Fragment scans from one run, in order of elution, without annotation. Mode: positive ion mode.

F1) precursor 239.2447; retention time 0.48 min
192.057	999
237.090	979
221.097	431
152.039	385
164.037	333
195.081	330
178.053	189
166.050	173

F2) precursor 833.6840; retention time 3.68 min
255.065	999
256.069	186
417.118	178
418.121	46
257.070	35

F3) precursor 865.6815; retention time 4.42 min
271.061	999
272.064	143
433.112	139
434.115	31

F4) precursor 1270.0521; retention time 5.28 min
439.357	999
421.346	588
457.367	435
440.359	286
295.103	202
321.082	178
458.371	175
633.400	167
422.350	138
615.388	134
339.091	120
597.375	117
325.112	115
381.313	110
259.082	95
571.398	82
441.364	79
589.403	67
553.390	67
309.080	66
616.389	65
403.333	59

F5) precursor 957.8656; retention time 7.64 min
437.341	999
455.352	704
456.356	225
438.345	172
419.331	137
261.183	129
613.372	88
191.185	67
231.173	63
379.301	62
219.178	61
439.351	60
420.332	57
203.142	56
215.177	56
201.164	53
289.216	53

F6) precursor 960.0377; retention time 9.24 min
423.361	999
441.372	872
424.364	330
442.375	255
203.178	150
599.392	149
221.190	118
321.082	113
339.090	109
325.116	108
247.206	100
405.350	93
617.401	93
315.268	91
233.190	89
217.196	84
163.061	83
425.369	76
383.330	64
581.382	64
219.174	59
207.174	53

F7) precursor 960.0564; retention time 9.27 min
423.361	999
441.372	838
442.373	360
424.364	216
217.195	202
599.391	173
405.350	140
600.400	128
221.189	122
215.180	102
321.083	91
243.213	88
325.114	88
339.091	88
315.270	79
229.196	73
231.176	72
203.181	69
365.320	69
233.190	67
247.203	64
601.402	64

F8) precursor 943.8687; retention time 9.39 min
441.372	999
423.361	997
442.375	287
424.364	272
599.391	188
221.192	153
405.351	132
203.180	125
305.086	122
315.267	120
189.163	115
233.191	111
219.173	103
600.398	101
215.182	97
406.354	95
207.174	90
617.410	88
229.196	85
205.156	80
191.178	76
383.328	76

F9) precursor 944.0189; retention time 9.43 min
441.373	999
423.362	995
424.365	358
442.376	356
599.393	139
405.351	133
247.206	111
217.196	99
203.180	97
221.190	91
305.087	77
219.175	71
233.190	70
383.331	64
443.379	62
425.369	59
315.268	56
600.396	55
215.180	45
365.320	44
309.118	43
207.174	42

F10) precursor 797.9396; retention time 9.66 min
423.362	999
441.371	663
424.364	300
442.375	239
217.195	219
201.166	109
203.179	104
247.207	94
221.189	90
163.060	87
189.163	83
315.267	82
599.392	82
405.351	80
215.179	76
229.192	76
406.353	69
233.190	69
443.386	69
383.330	67
177.163	65
271.241	63

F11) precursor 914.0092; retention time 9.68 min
423.361	999
441.372	958
424.365	298
442.375	293
599.393	149
217.195	130
221.190	123
247.206	111
203.180	105
383.330	98
405.350	98
315.267	92
233.190	91
305.087	85
443.379	83
279.108	81
219.175	70
425.368	69
600.394	62
243.086	55
229.195	53
365.320	47

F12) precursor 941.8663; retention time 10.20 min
439.356	999
421.344	411
440.361	386
245.190	155
422.350	135
381.315	135
441.363	122
313.252	97
246.193	83
305.086	82
205.158	71
597.377	71
219.174	68
255.083	65
273.222	64
217.193	63
255.211	58
231.175	54
598.378	53
409.342	52
215.175	49
616.393	49

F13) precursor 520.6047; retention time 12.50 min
184.074	999
502.327	110
258.110	86
185.077	78
337.275	75
338.273	34

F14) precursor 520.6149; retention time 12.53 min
184.074	999
502.328	101
258.110	100
337.272	64
185.077	56

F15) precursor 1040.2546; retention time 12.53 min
520.339	999
521.342	297
522.344	68
184.073	49
502.326	45

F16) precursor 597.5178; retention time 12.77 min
337.273	999
338.277	168
263.238	104
261.037	86
335.071	67
339.281	57
173.021	46
317.064	39
425.289	39

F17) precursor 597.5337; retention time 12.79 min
337.273	999
338.276	239
335.072	102
263.239	80
261.038	60
264.239	46
317.062	46

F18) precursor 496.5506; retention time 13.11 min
184.074	999
185.076	125
478.329	95
313.273	73
258.109	55
479.332	54

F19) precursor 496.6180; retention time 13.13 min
184.074	999
478.327	109
258.109	99
313.274	77
185.077	74
166.060	38
314.277	37
479.334	35

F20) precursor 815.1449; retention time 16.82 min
184.073	999
185.077	44

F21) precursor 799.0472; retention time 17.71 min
184.074	999
780.552	278
781.551	156
782.554	89
796.556	73
518.325	61
185.077	45

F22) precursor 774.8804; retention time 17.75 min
270.242	999
271.247	169
440.372	163
288.254	146
252.233	108
458.385	95
628.512	78
629.518	66
184.074	61
278.806	55
289.258	51

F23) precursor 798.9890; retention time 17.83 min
184.074	999
780.552	326
781.556	144
185.078	75
782.557	44

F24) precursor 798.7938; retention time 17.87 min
184.074	999
780.554	287
781.559	230
796.547	79
185.077	65
782.555	49

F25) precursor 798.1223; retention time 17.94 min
184.074	999
796.552	136
780.553	123
781.559	79
185.076	64

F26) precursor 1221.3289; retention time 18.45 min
355.069	999
371.100	495
356.072	360
429.090	319
445.118	290
373.100	272
372.102	270
297.082	194
281.051	187
299.062	175
430.089	161
503.108	142
357.067	134
447.114	134
446.118	133
359.029	129
519.133	122
223.065	120
374.098	103
431.087	93
360.025	84
342.017	81

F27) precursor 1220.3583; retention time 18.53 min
355.070	999
371.101	926
445.118	602
429.088	551
356.070	282
357.068	274
372.099	260
341.018	248
373.099	222
446.119	204
299.063	199
447.115	186
503.108	166
281.053	163
359.026	156
221.083	151
431.089	151
430.088	147
297.083	133
285.011	94
223.063	88
504.110	86

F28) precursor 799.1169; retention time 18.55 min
184.074	999
185.076	49
782.567	35

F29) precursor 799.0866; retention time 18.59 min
184.074	999
185.077	95
782.567	55
783.568	43

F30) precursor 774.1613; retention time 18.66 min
184.074	999
772.552	206
756.555	130
270.244	62
757.555	59
185.078	51

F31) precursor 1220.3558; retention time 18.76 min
371.100	999
355.070	820
429.088	563
445.119	529
372.102	311
299.062	274
356.069	205
430.086	205
341.018	192
223.063	182
357.067	181
447.119	155
281.052	154
503.109	149
359.028	147
297.083	141
373.100	133
431.085	131
415.039	129
282.051	106
446.119	105
300.062	95

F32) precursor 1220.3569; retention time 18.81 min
355.069	999
371.101	970
429.088	728
445.118	442
372.101	340
356.072	282
359.027	254
430.088	243
281.051	222
357.067	216
341.018	211
223.063	199
446.119	175
503.107	171
299.063	170
297.084	158
373.100	152
431.087	147
415.035	117
416.038	96
360.030	95
358.067	90

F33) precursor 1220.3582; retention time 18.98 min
371.101	999
355.069	847
429.088	467
445.119	308
372.101	293
356.070	281
359.028	184
430.089	183
299.063	164
357.068	151
446.122	150
373.099	147
281.051	142
341.017	142
297.081	130
447.117	121
503.107	112
431.086	85
342.018	83
300.062	74
504.108	74
282.052	72

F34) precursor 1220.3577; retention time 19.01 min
371.101	999
355.070	838
429.089	422
356.071	283
445.119	262
372.101	205
357.067	185
446.119	179
281.052	169
373.099	156
447.116	151
299.062	144
431.085	140
297.083	130
503.106	125
341.017	124
359.029	116
430.087	102
295.103	102
298.081	85
223.064	74
504.106	68

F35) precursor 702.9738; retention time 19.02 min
355.069	999
356.070	440
223.064	431
281.050	360
341.016	359
371.098	339
285.012	249
359.028	213
297.081	206
429.090	184
299.061	178
267.000	167
357.070	167
445.119	160
372.102	157
225.042	109
342.019	100
430.088	100
431.083	91
298.082	86
360.026	82
227.039	73

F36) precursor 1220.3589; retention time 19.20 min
371.101	999
355.069	934
429.088	479
356.070	383
372.102	375
445.120	370
297.082	242
430.088	233
357.067	216
446.119	214
299.061	189
341.018	185
281.051	177
373.099	173
431.087	167
503.107	146
359.028	130
300.061	90
295.104	88
447.118	86
415.038	79
223.064	70

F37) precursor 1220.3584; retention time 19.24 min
371.101	999
355.070	898
429.088	555
445.119	452
356.070	336
372.102	296
357.068	235
430.090	190
281.050	189
373.098	189
341.018	167
446.121	153
297.082	146
359.027	145
223.064	128
221.084	122
503.105	119
299.063	118
447.116	105
504.106	95
415.038	83
431.087	72

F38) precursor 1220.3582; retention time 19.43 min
371.101	999
355.070	969
429.088	535
445.118	461
356.070	365
372.101	256
430.088	208
281.051	182
299.061	166
357.067	166
446.119	158
341.017	156
503.107	143
373.098	132
297.082	128
415.036	127
359.027	125
447.117	123
431.084	108
504.108	106
221.084	89
223.064	88

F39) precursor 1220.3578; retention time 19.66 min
371.101	999
355.070	991
429.088	560
445.118	471
356.071	391
372.102	359
446.119	264
430.088	261
357.068	226
281.051	223
373.099	199
299.061	195
341.017	173
297.082	170
223.064	153
359.029	153
503.106	147
431.085	141
300.062	93
504.104	84
447.116	83
282.051	82

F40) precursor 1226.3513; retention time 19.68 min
355.069	999
371.100	931
429.088	576
373.099	575
356.069	547
372.100	493
357.067	418
430.089	412
447.116	392
431.086	359
445.119	314
446.120	270
281.051	177
223.064	171
374.100	171
299.062	170
300.063	162
359.028	158
448.114	155
505.104	140
432.086	132
341.017	129

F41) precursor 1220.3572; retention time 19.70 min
371.100	999
355.069	997
429.087	467
445.118	455
356.069	341
372.102	250
341.017	202
430.088	187
373.099	186
357.066	180
281.050	170
297.082	167
446.120	153
359.028	149
299.062	146
431.087	134
503.107	134
447.118	114
223.064	103
221.084	85
504.107	83
415.034	81

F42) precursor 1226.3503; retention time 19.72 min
355.069	999
371.101	841
356.070	583
372.101	578
357.068	565
429.087	470
373.098	419
431.086	354
445.117	341
447.118	328
281.050	321
446.118	265
299.062	230
430.087	214
358.069	207
297.081	193
432.086	191
359.027	189
341.016	176
361.023	175
448.115	165
374.099	144

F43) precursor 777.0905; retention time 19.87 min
355.068	999
356.070	513
371.100	385
281.051	270
297.083	254
299.062	248
341.017	223
429.087	219
357.067	210
359.028	207
223.064	205
372.100	186
285.008	153
342.018	144
373.098	128
445.116	115
266.998	101
224.067	100
430.086	94
431.087	93
282.050	88
447.117	84

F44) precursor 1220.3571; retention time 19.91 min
355.070	999
371.100	749
429.087	499
445.118	353
356.069	332
372.100	284
357.066	213
446.119	194
297.082	192
299.061	172
281.051	149
359.029	142
430.089	139
373.097	135
341.016	123
223.063	111
431.087	106
503.108	105
447.117	88
415.034	85
519.137	74
504.106	71

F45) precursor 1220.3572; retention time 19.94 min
371.100	999
355.069	911
429.087	428
445.119	396
356.069	348
372.101	244
430.089	228
373.099	197
281.051	183
357.066	180
299.061	166
359.028	165
446.119	149
503.106	120
341.019	116
297.082	116
223.063	111
431.088	93
504.105	71
415.037	64
358.067	61
447.118	59

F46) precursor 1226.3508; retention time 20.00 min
355.069	999
371.101	930
356.070	721
372.102	686
357.068	593
429.086	498
373.100	463
431.086	436
445.119	317
430.089	315
446.118	270
447.116	267
299.063	264
281.050	226
297.081	215
432.087	206
358.067	195
374.099	194
341.018	177
342.018	166
359.028	152
300.062	131

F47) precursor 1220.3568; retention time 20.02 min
355.069	999
371.101	828
429.088	507
445.118	377
356.070	308
372.101	303
446.120	223
430.087	199
357.067	176
341.016	170
281.052	162
373.099	154
431.088	146
503.105	141
359.027	128
297.083	128
415.032	120
342.017	117
299.062	110
447.117	102
223.065	78
432.087	75

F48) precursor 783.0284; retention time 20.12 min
184.074	999
185.077	73

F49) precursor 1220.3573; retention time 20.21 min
371.101	999
355.069	892
429.086	524
372.101	362
445.118	342
299.061	250
356.069	240
430.087	221
341.016	190
357.068	170
297.082	152
446.118	147
223.064	144
503.105	141
359.029	122
281.050	109
343.016	100
373.099	90
431.087	80
504.106	76
298.083	75
300.063	75

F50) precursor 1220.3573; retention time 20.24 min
355.070	999
371.100	774
429.089	454
372.101	425
445.119	339
356.070	295
281.052	243
357.066	221
373.099	199
503.108	194
446.119	190
297.081	187
431.086	175
430.090	172
299.062	147
359.028	141
223.064	119
341.021	116
447.118	92
300.063	86
298.083	72
221.083	66

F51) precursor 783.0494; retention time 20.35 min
184.074	999
185.074	74
520.331	33

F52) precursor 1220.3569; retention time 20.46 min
371.101	999
355.070	967
445.120	559
429.089	449
356.071	444
372.102	291
299.062	241
357.068	230
373.098	226
430.089	224
503.107	211
359.029	203
446.121	181
341.017	176
281.051	163
297.083	163
447.117	140
415.034	118
431.086	99
221.086	93
300.062	90
519.138	78

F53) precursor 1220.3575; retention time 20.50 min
371.100	999
355.069	916
429.087	610
445.120	399
372.101	290
356.069	287
299.062	243
373.099	207
281.051	194
341.017	182
357.066	179
430.090	167
503.107	167
431.086	155
359.028	147
297.082	140
223.063	138
446.120	132
447.116	122
448.118	88
282.051	83
343.014	82

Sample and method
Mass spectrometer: maXis 4G
Study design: Method development for SPL-MS2, a data acquisition approach for LC-MS2 of myxobacterial extracts, compared with standard auto-MS2. Two Sorangium cellulosum strains were grown in several media, and extracts pooled from three biological replicates were measured in technical triplicate, together with medium blanks.
This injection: run type: blank
Dataset: Sorangium cellulosum So ce38 and So ceGT47, various media, auto-MS2 and SPL-MS2
